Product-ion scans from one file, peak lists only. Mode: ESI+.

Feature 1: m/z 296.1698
194.117   100 | 69.932   67 | 196.170   48 | 195.995   18 | 89.060   14 | 195.912   13 | 71.890   9 | 60.035   9 | 107.127   8 | 272.874   7

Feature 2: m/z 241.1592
137.112   100 | 194.117   94 | 136.106   77 | 69.959   36 | 183.118   36 | 195.996   26 | 134.090   24 | 72.937   23 | 194.943   13 | 193.989   10 | 195.913   9 | 201.887   9 | 195.154   8 | 135.098   8

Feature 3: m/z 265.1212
194.117   100 | 195.997   42 | 195.911   7 | 116.966   7 | 80.945   5 | 196.170   5 | 196.060   4 | 195.103   4 | 193.966   4 | 193.989   4 | 67.075   3 | 60.924   3 | 218.785   3 | 161.119   3

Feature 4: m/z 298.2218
195.087   100 | 194.118   69 | 64.927   11 | 195.998   11 | 85.101   10 | 115.079   10 | 290.721   9

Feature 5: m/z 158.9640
90.977   100

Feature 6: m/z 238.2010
203.883   100 | 192.998   71 | 194.118   70 | 221.894   43 | 116.966   38 | 233.894   37 | 195.997   32 | 59.049   30 | 55.935   25 | 69.946   18 | 216.013   18 | 69.958   17 | 189.904   16 | 200.920   12

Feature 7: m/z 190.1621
116.966   100 | 80.945   96 | 167.977   94 | 139.982   86 | 93.037   32 | 75.026   30 | 98.955   26 | 144.961   16 | 190.162   10 | 79.949   10 | 115.970   9 | 138.986   7 | 166.981   7 | 173.918   6

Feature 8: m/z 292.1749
194.118   100 | 195.996   39 | 195.104   35 | 194.155   21 | 51.900   20 | 83.969   20 | 194.135   18

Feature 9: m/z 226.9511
90.977   100 | 158.964   15 | 68.956   10

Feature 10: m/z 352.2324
194.118   100 | 195.997   58 | 195.104   22 | 70.083   19 | 194.155   19 | 193.989   11 | 69.045   10 | 195.139   9 | 247.741   8 | 251.788   8 | 253.200   8

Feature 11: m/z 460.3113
68.979   100 | 195.063   74 | 89.060   64 | 194.118   31 | 133.086   20 | 195.105   12 | 195.996   9 | 194.079   8 | 433.252   6 | 150.813   6 | 239.744   6 | 56.995   6 | 237.299   6 | 132.944   6

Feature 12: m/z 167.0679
80.945   100 | 116.966   99 | 139.982   64 | 98.955   28 | 144.961   24 | 115.970   15 | 79.949   10 | 139.075   8 | 114.971   4 | 138.986   4 | 55.018   4 | 111.044   3 | 97.959   3 | 143.965   3

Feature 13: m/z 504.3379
89.060   100 | 133.086   65 | 91.928   57 | 448.463   55 | 221.060   54 | 195.107   54 | 394.717   54 | 354.226   51 | 306.000   50 | 199.118   49

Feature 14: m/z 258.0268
131.000   100 | 115.964   91 | 235.010   60 | 74.938   53 | 189.005   46 | 216.999   30 | 116.984   26 | 92.948   17 | 133.974   16 | 83.049   15 | 114.969   15 | 149.010   14 | 53.939   14 | 186.990   9

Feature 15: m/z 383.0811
195.071   100 | 116.140   56 | 336.700   54 | 294.063   53 | 280.736   53 | 105.981   48

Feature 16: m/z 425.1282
69.943   100 | 272.857   13 | 242.252   13 | 330.294   12

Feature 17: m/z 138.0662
115.970   100 | 78.950   81 | 114.971   60 | 98.984   29 | 121.028   26 | 79.949   17 | 97.959   8 | 68.943   6 | 132.959   4 | 55.935   4 | 69.045   3 | 56.970   3 | 71.082   3 | 65.920   3

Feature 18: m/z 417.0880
70.055   100 | 70.021   86 | 55.914   15 | 101.950   14 | 75.874   14 | 170.790   14 | 165.009   13 | 317.235   13 | 198.833   12

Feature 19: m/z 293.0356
293.036   100 | 139.982   23 | 275.024   23 | 116.966   13 | 80.945   11 | 69.936   10 | 206.003   7 | 279.018   7 | 263.026   6 | 224.016   3 | 98.955   3 | 154.992   3 | 235.029   2 | 281.867   2

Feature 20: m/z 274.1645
69.911   100 | 250.900   41 | 81.921   18 | 194.908   17 | 74.099   16 | 134.101   15 | 108.105   14 | 77.029   14 | 57.930   13 | 129.046   12 | 159.002   11

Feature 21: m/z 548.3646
89.060   100 | 134.175   88 | 537.637   87 | 266.001   83 | 439.499   79

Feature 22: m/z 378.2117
69.977   100 | 337.826   29 | 168.894   24 | 84.088   23 | 62.004   22 | 128.146   20 | 315.207   20 | 273.883   19

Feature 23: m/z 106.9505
82.106   100 | 89.928   99 | 79.054   88 | 92.989   78 | 74.987   76

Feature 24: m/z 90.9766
69.519   100 | 70.483   92 | 69.706   75 | 71.601   17 | 77.597   13 | 55.980   13 | 50.831   12 | 59.695   12 | 71.159   12 | 78.210   11 | 52.337   10 | 50.762   10 | 53.086   10 | 68.142   10

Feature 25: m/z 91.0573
91.054   100 | 65.039   38 | 89.002   23 | 59.930   13 | 69.042   4 | 69.957   2 | 69.934   1

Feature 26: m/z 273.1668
273.167   100 | 70.897   2 | 83.019   1 | 206.118   1 | 163.927   1 | 195.105   1 | 52.898   1 | 261.869   1 | 75.000   1 | 86.048   1 | 71.981   1

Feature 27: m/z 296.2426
59.049   100 | 117.091   21 | 195.071   3

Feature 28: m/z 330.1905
98.984   100 | 183.979   2

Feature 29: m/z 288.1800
139.006   100 | 141.003   79 | 75.023   22 | 174.961   22 | 176.958   18 | 194.118   14 | 193.221   6 | 119.899   6 | 121.100   6 | 149.069   6 | 186.180   6 | 95.085   6 | 182.904   6 | 185.069   5

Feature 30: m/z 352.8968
68.988   100 | 68.969   93 | 69.056   75 | 233.051   71 | 207.014   20 | 75.934   6 | 195.087   6 | 120.978   5 | 192.981   5 | 122.946   5 | 298.372   5 | 182.139   5

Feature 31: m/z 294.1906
116.966   100 | 59.049   90 | 67.954   17 | 80.945   16 | 194.118   15 | 224.898   14 | 100.026   14 | 56.071   14 | 74.880   14 | 190.198   14 | 54.080   13 | 209.149   13 | 215.179   12 | 189.231   12

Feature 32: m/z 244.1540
203.882   100 | 55.935   55 | 221.894   21 | 81.070   18 | 195.138   14 | 203.914   14

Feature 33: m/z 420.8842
195.087   100 | 196.000   56 | 51.951   40 | 62.942   37 | 56.940   35 | 62.068   35 | 147.171   33 | 393.396   33 | 192.206   33 | 352.174   31

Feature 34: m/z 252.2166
98.984   100 | 116.966   33 | 144.961   27 | 59.049   21 | 80.945   14 | 98.955   4 | 224.898   3 | 73.065   2 | 196.904   2

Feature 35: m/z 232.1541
194.909   100 | 222.903   71 | 91.054   57 | 196.090   19 | 212.920   18 | 194.117   16 | 195.104   15 | 195.997   13 | 89.072   12 | 133.051   11

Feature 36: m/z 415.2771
89.060   100 | 133.086   23 | 195.104   19 | 86.890   11 | 70.095   11 | 122.107   10 | 337.063   10 | 320.007   10 | 343.016   10 | 338.181   10

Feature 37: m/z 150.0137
70.090   100 | 80.945   62 | 116.966   41 | 129.846   33 | 62.917   31 | 132.102   29 | 58.087   27 | 66.042   20 | 122.031   17 | 85.979   16 | 108.950   15 | 97.026   15 | 116.119   15

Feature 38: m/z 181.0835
116.966   100 | 139.982   78 | 80.945   56 | 98.956   18 | 156.997   17 | 115.970   9 | 138.986   8 | 79.949   6 | 121.101   4 | 181.085   3

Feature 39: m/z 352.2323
68.972   100 | 195.104   13 | 194.117   7 | 64.993   6 | 71.050   6 | 113.059   4 | 149.961   4

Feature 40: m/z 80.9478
80.948   100 | 56.580   7 | 55.407   5 | 70.417   5 | 54.348   5 | 65.068   5 | 77.079   5

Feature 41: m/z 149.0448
116.966   100 | 80.945   84 | 139.982   34 | 98.956   23 | 65.039   11 | 73.047   11 | 144.961   10 | 75.026   9 | 91.058   9 | 115.970   8 | 79.949   8 | 121.029   7 | 63.943   6 | 93.037   6

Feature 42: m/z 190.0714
80.945   100 | 116.966   67 | 169.035   63 | 139.982   49 | 151.024   45 | 98.956   28 | 167.055   22 | 167.977   20 | 79.949   10 | 144.961   9 | 68.960   9 | 73.047   7 | 75.026   7 | 149.046   6

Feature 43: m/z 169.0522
116.966   100 | 80.945   52 | 144.961   19 | 98.956   14 | 140.982   10 | 71.049   6 | 93.057   5 | 81.070   4 | 139.982   3 | 92.049   3

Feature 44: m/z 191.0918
80.945   100 | 116.966   98 | 139.982   51 | 98.956   33 | 144.961   14 | 69.057   10 | 169.035   7

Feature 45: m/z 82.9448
56.050   100 | 55.055   32 | 82.945   18 | 71.091   4

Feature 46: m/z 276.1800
224.898   100 | 195.104   18 | 194.117   18 | 207.013   16 | 226.894   13 | 208.883   11 | 225.109   10 | 51.955   9 | 127.085   8 | 190.006   8 | 189.989   8

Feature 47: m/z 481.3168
89.060   100 | 195.104   71 | 280.082   49 | 194.119   48 | 263.208   45 | 194.039   45

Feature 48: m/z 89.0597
87.004   100 | 72.937   90 | 71.929   25 | 89.060   11 | 74.998   10 | 72.044   10 | 55.935   9 | 71.068   8 | 77.999   8 | 72.006   3

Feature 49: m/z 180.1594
115.970   100 | 78.950   94 | 114.971   65 | 138.986   56 | 137.987   52 | 155.002   20 | 97.960   8 | 96.960   8 | 157.948   6 | 79.054   5 | 81.033   4 | 131.947   4 | 132.038   4 | 121.101   4

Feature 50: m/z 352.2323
70.023   100 | 194.117   21 | 195.996   12 | 137.951   11

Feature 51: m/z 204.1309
85.029   100 | 57.034   2

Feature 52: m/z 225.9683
117.057   100 | 225.969   22 | 144.044   21 | 145.053   12 | 69.937   6 | 90.046   5 | 158.994   2 | 194.117   2 | 197.973   2

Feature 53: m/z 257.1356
257.136   100 | 194.117   17 | 195.103   4 | 84.973   2 | 67.055   2 | 194.942   2 | 55.935   2 | 195.997   2 | 178.900   1 | 196.090   1

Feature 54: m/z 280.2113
144.961   100 | 101.060   73 | 116.965   23 | 183.012   21 | 195.104   20 | 149.023   17 | 226.893   12 | 71.086   11 | 196.090   10 | 150.027   9 | 194.117   9 | 237.060   8 | 195.071   7 | 93.996   5

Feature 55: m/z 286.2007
139.006   100 | 226.972   78 | 268.982   59 | 118.060   55 | 69.933   49 | 117.057   35 | 129.010   26 | 174.962   25 | 144.076   18 | 225.969   17 | 195.104   15 | 75.023   13 | 276.873   9 | 186.042   8

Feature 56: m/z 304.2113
226.893   100 | 180.888   29 | 208.882   26 | 194.117   25 | 67.024   22
